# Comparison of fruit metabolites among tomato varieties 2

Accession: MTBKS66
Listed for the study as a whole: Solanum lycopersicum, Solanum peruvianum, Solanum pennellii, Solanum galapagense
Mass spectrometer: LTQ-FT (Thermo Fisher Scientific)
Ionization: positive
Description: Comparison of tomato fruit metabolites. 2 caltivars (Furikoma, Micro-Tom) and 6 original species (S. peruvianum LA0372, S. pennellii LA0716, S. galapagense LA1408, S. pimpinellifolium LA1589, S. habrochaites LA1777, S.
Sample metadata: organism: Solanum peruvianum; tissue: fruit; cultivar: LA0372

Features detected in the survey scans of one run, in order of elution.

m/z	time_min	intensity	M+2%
1118.685	45.15	9.4e3	-
810.381	45.15	9.2e3	-
758.563	45.15	8.1e3	-
1495.784	45.23	1.2e4	-
540.939	45.23	1.1e4	-
279.159	45.25	2.6e4	-
743.527	45.25	1.3e4	-
539.620	45.25	1.2e4	-
540.622	45.25	7.6e3	-
249.206	45.28	2.0e4	-
810.884	45.28	1.1e4	-
780.583	45.28	8.8e3	-
678.481	45.31	1.4e4	-
781.527	45.31	1.0e4	-
812.422	45.31	8.4e3	-
1139.615	45.31	8.2e3	-
810.938	45.31	7.9e3	-
742.524	45.33	2.2e4	-
349.238	45.36	2.0e4	-
818.415	45.36	1.7e4	-
1390.852	45.36	9.3e3	-
540.604	45.39	1.7e4	-
780.573	45.42	1.2e4	-
609.292	45.44	3.1e4	-
782.541	45.44	2.9e4	-
376.023	45.44	6.1e3	-
1103.706	45.47	1.2e4	-
784.559	45.47	6.3e3	-
634.455	45.52	1.8e4	-
783.591	45.55	1.3e4	-
609.240	45.58	8.2e3	-
541.285	45.60	2.2e4	-
782.587	45.66	2.9e4	-
309.998	45.66	2.5e4	-
607.265	45.66	1.5e4	-
610.301	45.66	7.5e3	-
235.175	45.66	5.7e3	-
590.428	45.68	2.0e4	-
541.275	45.68	6.9e3	-
541.617	45.71	9.9e3	-
744.547	45.74	2.1e4	-
461.419	45.77	1.0e4	-
591.501	45.79	1.6e4	-
785.582	45.79	1.2e4	-
266.233	45.82	1.7e4	-
753.554	45.82	1.5e4	-
783.592	45.85	1.3e4	-
932.635	45.85	1.2e4	-
782.552	45.87	5.9e4	-
780.524	45.87	1.2e4	-
380.042	45.87	7.7e3	-
546.401	45.93	2.7e4	-
381.036	45.98	2.3e4	-
743.527	45.98	1.0e4	-
610.263	45.98	9.3e3	-
443.382	45.98	5.1e3	-
443.389	46.01	4.0e4	-
502.375	46.01	2.4e4	-
540.939	46.01	1.1e4	-
236.178	46.01	6.6e3	-
782.504	46.01	5.9e3	-
470.358	46.06	8.9e3	-
610.305	46.09	6.6e3	-
460.416	46.12	5.9e4	-
425.378	46.12	2.9e4	-
697.484	46.15	1.1e4	-
811.401	46.15	8.6e3	-
469.347	46.15	8.1e3	-
327.272	46.17	9.4e3	-
458.349	46.20	2.1e4	-
818.915	46.20	9.0e3	-
780.574	46.20	7.8e3	-
609.309	46.20	6.1e3	-
609.292	46.23	2.8e4	-
782.601	46.23	1.3e4	-
381.036	46.26	2.2e4	-
540.603	46.26	1.1e4	-
443.383	46.26	9.4e3	-
782.587	46.28	3.1e4	-
414.323	46.37	1.2e4	-
249.206	46.39	1.7e4	-
541.619	46.39	9.2e3	-
427.394	46.42	4.4e4	-
783.556	46.42	2.6e4	-
382.030	46.42	1.5e4	-
811.402	46.45	1.2e4	-
309.998	46.48	2.5e4	-
308.001	46.48	2.3e4	-
266.233	46.48	1.7e4	-
469.348	46.48	7.6e3	-
460.409	46.50	8.6e3	-
780.520	46.50	7.5e3	-
810.436	46.53	7.2e3	-
540.604	46.59	1.2e4	-
810.377	46.62	8.7e3	-
283.206	46.62	8.5e3	-
784.561	46.62	8.0e3	-
445.399	46.67	8.9e3	-
1101.661	46.73	6.2e3	-
897.630	46.75	9.9e3	-
